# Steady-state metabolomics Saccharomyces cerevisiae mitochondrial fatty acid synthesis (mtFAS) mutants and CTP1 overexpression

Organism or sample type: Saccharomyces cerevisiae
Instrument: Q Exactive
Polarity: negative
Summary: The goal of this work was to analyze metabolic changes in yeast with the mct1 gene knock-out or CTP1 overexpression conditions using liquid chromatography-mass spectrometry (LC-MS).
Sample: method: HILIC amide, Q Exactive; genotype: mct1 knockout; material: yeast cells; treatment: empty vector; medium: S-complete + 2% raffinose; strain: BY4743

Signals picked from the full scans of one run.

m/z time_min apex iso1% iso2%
285.207 2.14 7.3e6 17 -
215.165 2.14 3.9e6 - -
337.123 2.14 3.4e6 - -
302.985 2.14 3.0e6 - -
686.477 2.14 2.7e6 40 -
788.545 2.14 2.6e6 41 -
185.119 2.14 2.5e6 - -
225.008 2.14 4.7e6 - -
303.138 2.14 3.7e6 - -
723.409 2.14 3.1e6 53 -
445.187 2.14 2.8e6 32 -
771.530 2.14 2.5e6 65 -
167.062 2.14 2.4e6 - -
336.045 2.14 2.2e6 - -
571.290 2.15 1.3e7 31 7
464.278 2.15 4.6e6 28 -
435.252 2.15 3.6e6 - -
774.529 2.15 3.5e6 48 -
730.467 2.15 2.1e6 61 -
337.096 2.15 2.8e6 - -
109.041 2.16 1.2e7 - -
540.331 2.16 4.4e6 - -
537.332 2.16 4.4e6 - -
554.347 2.16 2.9e6 32 -
618.308 2.16 2.3e6 - -
82.030 2.18 3.9e6 - -
109.041 2.19 1.5e7 - -
590.277 2.19 1.2e7 23 6
407.220 2.19 1.1e7 24 -
558.331 2.19 4.0e6 33 -
528.286 2.19 3.4e6 - -
943.580 2.19 3.3e6 52 -
519.320 2.19 3.3e6 - -
540.320 2.20 7.0e6 14 -
82.030 2.21 4.1e6 - -
82.041 2.21 2.6e6 - -
554.310 2.22 5.6e6 27 -
526.315 2.22 2.6e6 - -
83.025 2.22 1.3e7 - -
512.299 2.24 4.3e6 - -
147.067 2.24 5.2e6 - -
343.140 2.25 1.5e7 - -
299.140 2.25 3.8e6 - -
509.300 2.25 2.2e6 - -
340.140 2.26 4.3e6 - -
166.062 2.26 2.1e6 - -
82.041 2.26 3.5e6 - -
203.094 2.26 2.7e6 - -
178.062 2.26 2.5e6 - -
97.041 2.27 6.0e6 - -
273.089 2.27 5.9e6 - -
164.065 2.27 2.6e6 - -
357.156 2.30 2.8e6 - -
344.143 2.30 2.6e6 - -
333.111 2.30 2.1e6 - -
241.073 2.32 3.7e6 - -
150.068 2.33 1.2e7 10 -
82.030 2.33 7.2e6 - -
134.895 2.33 7.1e6 - -
82.041 2.33 5.1e6 - -
174.067 2.33 4.2e6 - -
135.057 2.33 4.0e6 - -
172.052 2.33 2.8e6 - -
197.083 2.33 2.5e6 - -
176.083 2.33 2.5e6 - -
121.041 2.33 6.6e6 - -
117.046 2.34 3.2e6 - -
170.073 2.34 2.6e6 - -
108.057 2.34 4.8e6 - -
81.046 2.36 4.3e6 - -
134.073 2.36 3.9e6 - -
129.046 2.36 2.3e6 - -
183.068 2.37 8.0e6 10 -
82.041 2.37 6.3e6 - -
172.071 2.37 2.8e6 - -
133.052 2.38 1.6e7 8 -
105.046 2.38 1.6e7 - -
147.068 2.38 1.5e7 - -
124.052 2.38 1.4e7 6 -
161.084 2.38 7.0e6 9 -
82.030 2.38 6.7e6 - -
96.057 2.38 6.6e6 - -
119.062 2.38 4.6e6 - -
81.046 2.38 4.0e6 - -
138.068 2.38 3.5e6 - -
165.078 2.38 2.6e6 - -
82.041 2.40 6.4e6 - -
82.030 2.40 5.9e6 - -
106.038 2.40 5.2e6 - -
106.045 2.40 4.2e6 - -
91.034 2.40 2.5e6 - -
271.228 2.40 2.4e6 - -
255.233 2.40 2.3e6 - -
108.057 2.41 3.9e6 - -
134.895 2.43 5.6e6 - -
188.094 2.44 5.0e6 - -
124.015 2.45 3.2e6 - -
133.016 2.45 3.0e6 - -
145.016 2.45 2.7e6 - -
171.031 2.45 2.7e6 - -
351.185 2.46 2.8e6 22 -
449.150 2.46 2.5e6 - -
82.030 2.48 3.8e6 - -
224.094 2.50 3.3e6 - -
200.094 2.50 8.3e6 - -
135.068 2.50 4.6e6 - -
162.079 2.50 4.2e6 - -
82.030 2.50 3.8e6 - -
201.090 2.50 3.5e6 - -
278.116 2.50 2.8e6 - -
253.121 2.50 2.4e6 - -
176.094 2.50 2.2e6 - -
240.089 2.50 2.2e6 - -
257.116 2.50 2.1e6 - -
214.110 2.53 2.8e6 - -
82.030 2.54 4.3e6 - -
227.105 2.55 4.8e6 - -
253.084 2.55 2.5e6 - -
317.127 2.55 2.3e6 - -
282.111 2.55 2.2e6 - -
96.960 2.56 1.3e7 - -
134.047 2.56 2.6e6 - -
238.085 2.56 4.1e6 - -
243.100 2.56 3.3e6 - -
291.111 2.56 3.2e6 - -
227.069 2.56 2.5e6 - -
240.100 2.56 2.4e6 - -
279.111 2.57 2.7e6 - -
146.036 2.57 1.7e7 8 -
116.026 2.57 1.3e7 - -
155.037 2.57 1.0e7 10 -
158.047 2.57 9.9e6 7 -
93.010 2.57 9.3e6 - -
147.032 2.57 7.9e6 - -
182.047 2.57 7.4e6 11 -
143.037 2.57 6.5e6 - -
170.047 2.57 5.8e6 10 -
117.021 2.57 5.7e6 - -
99.020 2.57 4.8e6 - -
141.021 2.57 4.4e6 - -
132.021 2.57 3.5e6 - -
144.044 2.57 3.2e6 - -
144.021 2.57 3.1e6 - -
186.042 2.57 2.8e6 - -
212.058 2.57 2.8e6 - -
102.010 2.57 2.7e6 - -
145.016 2.57 2.6e6 - -
159.031 2.57 7.6e6 - -
108.021 2.57 4.8e6 - -
124.015 2.57 2.4e6 - -
171.031 2.57 2.2e6 - -
168.103 2.59 2.1e6 - -
133.052 2.61 8.5e6 - -
97.005 2.61 3.4e6 - -
101.000 2.62 2.4e6 - -
133.052 2.63 9.6e6 - -
134.047 2.63 3.1e6 - -
106.048 2.64 2.1e6 - -
213.090 2.64 1.4e7 - -
211.074 2.64 7.1e6 - -
223.074 2.64 4.9e6 13 -
82.041 2.64 4.3e6 - -
134.047 2.64 4.0e6 - -
104.026 2.64 4.0e6 - -
176.058 2.64 2.5e6 - -
354.088 2.65 1.7e7 22 -
133.052 2.65 1.2e7 - -
106.045 2.65 8.7e6 - -
196.063 2.65 7.7e6 16 -
252.100 2.65 7.3e6 14 8
187.134 2.65 6.1e6 12 -
134.060 2.65 6.1e6 - -
107.038 2.65 6.0e6 - -
199.074 2.65 4.9e6 - -
188.058 2.65 4.8e6 - -
148.063 2.65 4.7e6 - -
135.032 2.65 4.7e6 - -
239.105 2.65 4.6e6 - -
150.031 2.65 4.3e6 - -
264.100 2.65 4.0e6 13 -
160.063 2.65 3.8e6 - -
255.233 2.65 3.7e6 - -
197.058 2.65 3.6e6 - -
82.030 2.65 3.5e6 - -
266.116 2.65 3.4e6 - -
229.084 2.65 2.9e6 - -
158.056 2.65 2.7e6 - -
249.089 2.65 2.5e6 - -
305.127 2.65 2.4e6 - -
158.073 2.65 2.4e6 - -
189.042 2.65 2.2e6 - -
215.069 2.65 2.2e6 - -
239.069 2.65 2.2e6 - -
276.100 2.65 2.2e6 - -
187.082 2.65 2.2e6 - -
209.058 2.65 2.1e6 - -
120.061 2.65 2.1e6 - -
149.061 2.65 5.3e6 - -
187.074 2.65 4.5e6 - -
315.100 2.66 6.0e6 20 -
